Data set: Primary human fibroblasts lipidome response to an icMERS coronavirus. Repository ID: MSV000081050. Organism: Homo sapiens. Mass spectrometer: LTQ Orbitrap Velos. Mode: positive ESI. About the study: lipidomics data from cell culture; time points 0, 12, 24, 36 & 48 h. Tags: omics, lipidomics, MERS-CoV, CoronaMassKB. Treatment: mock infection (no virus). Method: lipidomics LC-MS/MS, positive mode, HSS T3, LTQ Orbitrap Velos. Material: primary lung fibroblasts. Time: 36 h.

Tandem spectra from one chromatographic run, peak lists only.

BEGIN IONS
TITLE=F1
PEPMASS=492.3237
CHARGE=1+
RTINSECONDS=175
169.096 5
362.346 3
411.297 4
429.274 10
436.049 5
447.394 12
460.417 3
474.422 32
475.350 100
484.056 8
END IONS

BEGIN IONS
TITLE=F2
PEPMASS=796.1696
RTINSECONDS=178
239.152 20
418.876 18
428.029 16
430.233 21
431.195 100
467.099 13
582.425 17
590.246 19
667.124 15
721.562 28
722.337 28
733.197 16
736.621 11
751.651 64
761.287 49
777.349 14
778.519 68
779.697 53
END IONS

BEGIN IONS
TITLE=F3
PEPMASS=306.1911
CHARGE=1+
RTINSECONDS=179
97.065 5
115.075 8
115.840 3
169.088 5
174.039 100
295.995 3
END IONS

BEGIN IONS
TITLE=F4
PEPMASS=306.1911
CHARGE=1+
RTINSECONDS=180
97.021 16
115.052 20
124.914 26
142.969 22
165.024 15
169.065 14
173.999 16
187.048 11
215.055 16
222.164 6
232.097 49
243.147 60
251.044 11
260.023 8
261.186 59
288.202 100
289.132 55
297.843 7
END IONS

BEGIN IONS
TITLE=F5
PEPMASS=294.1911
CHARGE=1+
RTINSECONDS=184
97.037 4
99.071 11
100.991 44
113.061 4
121.101 16
122.985 37
131.056 9
141.058 4
144.970 9
181.108 34
220.097 37
230.250 11
231.069 100
249.194 5
258.152 4
259.194 4
276.150 100
277.136 22
END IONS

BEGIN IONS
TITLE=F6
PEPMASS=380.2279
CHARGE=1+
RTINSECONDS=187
97.047 18
111.050 7
113.089 13
115.031 13
131.050 14
155.008 9
167.126 7
171.096 8
278.150 11
283.179 8
299.281 14
306.246 30
317.199 35
335.312 32
345.249 8
348.187 13
362.283 100
363.345 63
END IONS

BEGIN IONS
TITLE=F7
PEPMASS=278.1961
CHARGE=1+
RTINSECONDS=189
137.086 6
181.100 10
215.074 100
243.109 4
260.195 11
261.174 8
END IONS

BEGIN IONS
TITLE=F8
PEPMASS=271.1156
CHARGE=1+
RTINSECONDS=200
83.087 4
113.037 6
122.962 16
125.018 10
136.976 25
139.067 10
170.962 4
179.134 3
181.109 10
189.105 4
197.041 100
253.164 13
END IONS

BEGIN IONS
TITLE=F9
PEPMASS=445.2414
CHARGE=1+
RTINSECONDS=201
136.984 9
181.105 15
195.066 30
222.981 4
235.138 4
239.041 8
253.137 24
255.162 8
311.159 24
313.271 6
329.327 7
333.406 4
341.001 4
360.081 4
371.341 37
387.255 4
401.204 4
429.081 100
END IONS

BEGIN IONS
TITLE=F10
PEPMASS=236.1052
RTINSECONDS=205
97.088 7
138.128 1
150.031 1
177.055 1
178.063 11
179.107 1
219.102 17
236.105 100
END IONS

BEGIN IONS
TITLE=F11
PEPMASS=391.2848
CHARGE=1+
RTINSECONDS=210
71.048 7
113.071 26
148.940 100
166.995 14
243.011 4
261.142 8
278.066 4
279.114 80
END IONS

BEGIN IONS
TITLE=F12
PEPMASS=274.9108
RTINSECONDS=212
128.954 100
196.112 8
205.137 6
234.918 17
252.962 4
END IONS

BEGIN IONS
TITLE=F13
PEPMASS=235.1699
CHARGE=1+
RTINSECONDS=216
84.976 15
105.112 4
123.132 9
136.952 3
139.001 23
147.084 6
165.132 28
179.184 100
190.215 4
193.117 12
207.169 9
217.245 35
219.212 62
END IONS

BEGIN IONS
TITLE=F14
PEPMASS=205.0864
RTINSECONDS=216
116.095 9
145.008 31
149.059 24
163.018 100
164.922 11
165.938 9
176.794 9
END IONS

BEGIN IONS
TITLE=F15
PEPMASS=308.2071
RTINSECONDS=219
127.166 15
128.093 22
134.973 16
136.075 17
164.081 10
189.191 11
216.227 23
227.237 25
245.150 18
248.236 9
252.114 11
263.084 100
264.909 33
280.181 25
281.022 12
288.270 17
290.146 76
291.867 69
END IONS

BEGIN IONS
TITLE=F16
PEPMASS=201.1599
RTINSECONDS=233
74.018 100
102.007 20
114.109 7
123.143 18
128.119 9
138.165 92
142.187 6
145.056 11
154.934 10
156.073 47
156.989 5
158.993 5
168.148 23
169.129 6
171.106 27
173.209 20
183.066 60
184.015 13
END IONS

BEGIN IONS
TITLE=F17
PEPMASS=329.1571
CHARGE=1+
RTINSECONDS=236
122.923 11
137.004 26
137.994 3
165.103 4
181.106 18
183.086 29
195.169 17
197.078 43
237.268 5
239.156 4
250.996 6
253.001 11
255.157 100
269.238 9
271.266 4
311.228 4
END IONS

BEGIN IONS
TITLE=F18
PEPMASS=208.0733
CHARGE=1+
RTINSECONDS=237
82.100 3
88.028 5
90.102 3
125.085 4
126.057 18
128.005 5
134.106 3
140.150 6
148.123 4
152.110 4
162.035 8
163.122 4
165.198 3
180.136 100
190.115 24
191.143 6
END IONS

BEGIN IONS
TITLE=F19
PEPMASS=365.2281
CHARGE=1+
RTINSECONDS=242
114.914 13
124.115 18
147.928 11
170.199 12
202.135 30
210.253 17
224.167 10
229.177 11
251.170 11
253.117 13
262.307 19
302.244 33
305.176 17
307.245 24
323.132 20
331.657 33
333.192 20
347.326 100
END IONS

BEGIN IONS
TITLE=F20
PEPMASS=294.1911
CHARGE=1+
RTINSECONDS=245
99.056 8
101.048 36
115.145 6
121.070 13
122.983 32
131.050 5
157.069 11
177.173 4
181.177 20
206.131 4
220.229 38
231.107 100
236.121 11
237.185 5
249.257 28
258.271 5
276.179 81
277.288 15
END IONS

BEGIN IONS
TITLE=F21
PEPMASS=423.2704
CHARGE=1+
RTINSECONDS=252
123.074 9
153.085 10
181.206 12
213.215 9
295.361 11
302.216 10
320.258 8
329.286 21
342.307 26
347.303 73
349.292 14
360.342 14
365.380 41
380.300 12
388.439 12
391.812 12
405.305 100
406.399 15
END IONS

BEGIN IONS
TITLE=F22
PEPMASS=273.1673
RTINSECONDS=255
115.145 7
138.126 10
139.078 7
141.025 5
145.096 6
158.868 6
171.022 8
199.108 16
213.206 16
215.133 13
217.220 6
223.165 5
226.190 7
229.003 10
235.222 6
245.229 6
255.284 100
256.186 24
END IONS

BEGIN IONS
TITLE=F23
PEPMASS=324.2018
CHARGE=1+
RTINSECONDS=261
140.143 100
152.106 55
223.255 17
249.195 22
264.129 21
280.038 18
END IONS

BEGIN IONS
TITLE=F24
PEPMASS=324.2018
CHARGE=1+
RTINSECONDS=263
138.094 20
139.039 24
140.185 19
152.184 20
173.086 23
193.079 24
207.030 27
251.062 43
264.232 33
265.333 23
267.302 48
277.257 20
279.327 50
282.069 17
289.227 86
292.193 44
306.253 100
307.281 67
END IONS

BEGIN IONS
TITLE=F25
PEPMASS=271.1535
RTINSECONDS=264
74.023 10
101.115 16
113.009 95
136.992 14
139.026 69
152.960 17
155.117 21
169.136 12
169.996 52
171.022 74
183.071 10
197.108 100
211.134 24
215.130 10
225.258 17
239.125 64
253.173 71
254.083 17
END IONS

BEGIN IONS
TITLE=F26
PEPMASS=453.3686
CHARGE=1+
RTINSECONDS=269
208.153 4
210.178 70
226.154 24
227.189 32
244.179 30
417.425 9
418.426 6
435.438 100
436.440 24
END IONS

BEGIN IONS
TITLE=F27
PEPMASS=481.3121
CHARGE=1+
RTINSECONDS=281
123.095 13
157.003 41
181.078 10
215.228 20
297.225 9
335.309 10
353.154 12
369.276 66
387.251 79
405.268 100
421.291 21
422.666 9
423.354 53
436.366 33
437.225 8
463.348 35
464.340 7
472.366 16
END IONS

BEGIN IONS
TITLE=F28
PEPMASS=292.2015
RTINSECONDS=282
97.008 11
101.007 10
115.062 10
124.994 11
131.029 10
141.086 21
187.015 21
209.154 36
210.114 22
229.131 27
232.115 10
245.092 10
247.164 47
251.126 21
256.261 10
257.125 9
274.246 100
275.185 60
END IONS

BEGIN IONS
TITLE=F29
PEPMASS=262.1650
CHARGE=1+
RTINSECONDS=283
100.979 53
160.040 55
198.090 69
234.157 100
END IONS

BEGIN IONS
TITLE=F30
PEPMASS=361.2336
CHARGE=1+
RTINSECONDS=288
137.072 18
140.012 35
155.022 38
197.225 63
229.091 23
235.168 19
255.184 38
269.265 69
271.186 33
287.238 23
297.318 21
298.310 20
301.204 38
307.125 21
316.298 61
329.223 61
333.369 20
343.368 100
END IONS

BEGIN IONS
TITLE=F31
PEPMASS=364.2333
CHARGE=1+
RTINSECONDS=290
95.018 20
97.123 21
99.006 15
101.114 8
111.088 23
113.098 61
123.083 12
171.169 9
234.252 18
251.277 12
290.341 67
292.324 10
301.205 36
307.356 11
308.125 8
319.226 23
332.273 8
346.286 100
END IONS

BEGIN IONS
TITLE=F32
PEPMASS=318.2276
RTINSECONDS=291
97.102 17
99.114 7
109.126 10
111.106 8
113.056 13
123.093 27
137.066 23
155.059 19
157.090 15
171.132 11
179.156 17
215.128 11
244.274 9
255.177 100
273.135 36
283.149 14
300.154 20
301.171 36
END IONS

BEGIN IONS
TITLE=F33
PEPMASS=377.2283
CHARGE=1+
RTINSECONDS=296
113.084 27
255.167 18
256.071 20
258.208 24
273.094 21
274.172 19
276.169 26
280.129 23
297.309 43
301.976 21
314.085 38
317.075 21
319.329 26
332.286 26
342.036 34
345.287 25
359.222 100
360.303 69
END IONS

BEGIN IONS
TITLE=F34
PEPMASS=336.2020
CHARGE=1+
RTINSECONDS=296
96.982 34
119.009 38
122.874 38
140.143 100
144.932 41
172.903 47
237.024 43
END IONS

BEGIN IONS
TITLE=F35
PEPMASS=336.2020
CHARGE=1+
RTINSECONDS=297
95.102 18
97.104 16
99.128 30
113.069 12
122.958 13
139.088 13
179.212 12
189.131 11
220.278 14
224.274 10
262.214 28
272.700 24
273.304 100
277.078 8
301.243 9
303.178 19
318.309 91
319.269 36
END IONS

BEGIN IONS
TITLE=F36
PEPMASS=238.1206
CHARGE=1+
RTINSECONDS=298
98.096 12
156.138 100
180.079 17
238.121 49
END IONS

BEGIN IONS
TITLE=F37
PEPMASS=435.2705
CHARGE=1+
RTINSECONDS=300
127.055 16
209.074 22
314.184 19
320.973 16
323.059 56
325.132 33
347.217 43
351.266 40
359.398 15
372.255 69
375.165 26
377.171 51
389.232 97
390.207 26
401.328 16
416.406 18
417.452 100
418.471 27
END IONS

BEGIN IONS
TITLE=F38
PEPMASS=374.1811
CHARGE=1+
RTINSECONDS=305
112.073 5
112.986 69
123.109 5
144.020 100
145.059 6
153.102 4
244.164 14
271.196 4
300.178 8
311.290 17
329.267 11
356.338 13
357.250 16
END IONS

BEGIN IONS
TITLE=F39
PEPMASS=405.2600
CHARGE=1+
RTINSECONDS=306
123.042 24
140.109 11
141.112 16
184.189 11
267.212 17
271.128 17
298.143 15
304.256 53
329.312 31
331.265 18
335.063 12
342.191 41
345.721 27
347.164 17
360.272 36
367.221 12
387.263 100
388.343 30
END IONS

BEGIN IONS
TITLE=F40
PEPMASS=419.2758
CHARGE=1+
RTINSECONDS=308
197.133 5
237.091 6
267.313 4
269.178 4
271.225 7
275.245 10
318.277 4
345.233 15
359.231 11
361.029 11
363.270 17
374.277 100
376.303 4
383.405 6
384.353 9
401.326 29
402.330 6
410.897 5
END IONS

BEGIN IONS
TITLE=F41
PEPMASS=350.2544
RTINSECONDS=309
58.963 8
99.045 24
101.069 9
130.971 8
203.120 11
220.027 9
263.111 9
269.203 10
271.197 13
276.251 14
278.237 9
287.305 32
292.227 96
305.229 11
308.238 11
315.260 14
332.193 100
333.345 15
END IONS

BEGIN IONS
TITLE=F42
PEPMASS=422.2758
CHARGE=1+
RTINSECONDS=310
97.039 14
98.978 24
111.020 14
113.026 32
123.065 20
124.975 20
171.049 11
285.184 11
292.143 17
325.217 21
348.170 13
359.236 53
362.232 24
377.390 45
387.370 17
404.238 100
405.182 49
414.040 31
END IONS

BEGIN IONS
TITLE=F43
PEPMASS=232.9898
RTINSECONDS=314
97.010 5
108.956 7
111.013 6
112.990 3
123.040 11
135.055 19
137.117 3
149.069 10
170.973 40
173.076 12
175.155 8
177.098 6
187.117 100
189.124 10
191.142 12
205.057 59
215.061 69
216.193 6
END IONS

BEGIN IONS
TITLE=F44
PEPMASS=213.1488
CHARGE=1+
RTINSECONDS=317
95.085 16
109.101 14
121.101 10
139.075 25
149.133 13
167.071 8
167.143 22
177.127 8
185.082 16
185.154 10
195.104 5
195.117 5
195.138 26
213.151 100
END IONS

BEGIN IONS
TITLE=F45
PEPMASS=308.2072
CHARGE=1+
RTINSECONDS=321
99.096 10
101.016 23
159.091 8
223.075 7
224.010 5
245.037 6
248.131 16
249.117 7
250.157 5
251.045 8
253.134 5
261.220 5
262.981 20
267.235 10
273.191 11
280.313 8
290.151 72
291.153 100
END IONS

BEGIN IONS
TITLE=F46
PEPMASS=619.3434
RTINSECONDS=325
413.395 5
431.360 13
443.405 3
476.356 100
477.329 10
516.391 20
END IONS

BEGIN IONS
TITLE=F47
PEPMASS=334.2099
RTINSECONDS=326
101.034 8
113.007 22
114.938 4
123.101 8
141.002 5
171.115 6
187.143 9
213.193 6
250.210 7
251.165 33
257.189 4
260.205 16
271.165 14
275.127 5
289.160 14
292.146 8
316.230 100
317.247 17
END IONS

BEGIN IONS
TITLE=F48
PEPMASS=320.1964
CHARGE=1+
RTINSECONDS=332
96.996 15
101.041 9
115.056 32
125.032 24
139.093 42
141.039 11
143.052 12
157.053 34
163.043 25
195.066 10
207.128 20
221.135 13
227.203 9
237.171 22
246.150 8
275.279 13
302.210 100
303.263 65
END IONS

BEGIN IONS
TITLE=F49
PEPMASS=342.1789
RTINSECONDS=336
156.946 17
163.140 18
221.228 23
225.163 40
242.106 37
256.146 20
267.125 43
274.335 21
279.148 34
282.045 27
284.116 41
296.071 17
297.188 68
299.124 18
307.322 35
310.299 42
324.329 96
325.204 100
END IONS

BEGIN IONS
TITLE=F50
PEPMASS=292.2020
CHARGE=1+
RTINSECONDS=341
112.986 8
209.085 100
210.126 4
215.170 3
218.226 13
233.195 4
234.157 4
247.240 7
274.133 62
275.201 10
END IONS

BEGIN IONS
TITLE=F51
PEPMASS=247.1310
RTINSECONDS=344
121.030 6
122.997 10
125.089 6
134.989 9
147.009 11
149.077 14
151.043 5
173.096 7
187.179 19
189.204 20
191.187 12
201.116 17
203.234 8
205.151 30
215.193 5
219.122 49
220.090 5
229.125 100
END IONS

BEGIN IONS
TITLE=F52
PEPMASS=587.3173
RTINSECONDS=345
213.099 9
270.243 6
282.186 6
288.233 4
300.185 31
318.307 6
357.360 19
369.256 4
457.431 5
530.423 8
569.407 100
570.478 18
END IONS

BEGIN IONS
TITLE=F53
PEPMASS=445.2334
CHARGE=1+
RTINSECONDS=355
195.237 13
197.015 9
237.166 4
239.192 7
255.210 18
269.226 7
297.317 5
313.234 7
329.228 26
353.388 4
369.238 6
371.415 16
382.384 5
385.334 12
387.313 11
400.356 8
427.364 14
429.079 100
END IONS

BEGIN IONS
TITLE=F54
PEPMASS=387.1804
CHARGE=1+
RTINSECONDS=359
96.960 3
104.989 100
119.006 10
126.926 18
137.048 3
144.976 5
215.091 3
233.114 6
245.114 4
263.030 15
265.152 14
271.121 3
281.048 44
369.218 10
END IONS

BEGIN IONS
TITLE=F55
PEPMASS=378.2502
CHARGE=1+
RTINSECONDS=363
102.128 7
276.169 5
277.155 10
286.156 7
292.202 38
304.202 7
322.177 4
332.233 14
360.228 100
END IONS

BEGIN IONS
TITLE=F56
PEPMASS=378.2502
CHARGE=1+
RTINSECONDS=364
101.040 3
102.115 7
113.071 3
262.178 7
292.191 100
293.040 5
301.175 3
304.272 10
322.282 5
333.403 5
343.228 4
360.246 81
361.316 11
END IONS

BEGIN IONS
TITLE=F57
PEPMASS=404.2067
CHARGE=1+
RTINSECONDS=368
113.078 3
323.185 5
341.289 21
344.160 6
359.329 17
362.406 3
369.363 5
372.319 3
386.308 17
387.257 100
END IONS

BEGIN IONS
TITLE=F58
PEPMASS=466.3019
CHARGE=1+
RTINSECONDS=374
157.025 3
293.267 3
335.295 3
365.352 6
385.349 6
390.299 4
393.182 9
403.416 4
406.157 4
408.339 23
411.147 4
419.398 11
421.180 17
434.384 3
448.286 42
449.231 100
END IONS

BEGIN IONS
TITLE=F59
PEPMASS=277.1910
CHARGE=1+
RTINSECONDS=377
113.028 8
123.105 6
149.089 15
165.160 6
181.187 8
193.196 7
203.105 19
205.125 22
217.139 19
219.211 22
221.198 28
231.206 15
233.256 7
235.233 13
245.291 8
249.303 12
259.227 100
260.249 9
END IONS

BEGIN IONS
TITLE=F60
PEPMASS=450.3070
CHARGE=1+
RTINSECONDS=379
169.068 9
284.181 9
345.329 12
353.194 12
363.412 12
376.741 12
387.300 42
389.660 11
390.395 24
392.281 100
394.017 22
395.314 16
399.876 13
404.663 9
405.408 31
415.198 22
432.336 76
433.377 35
END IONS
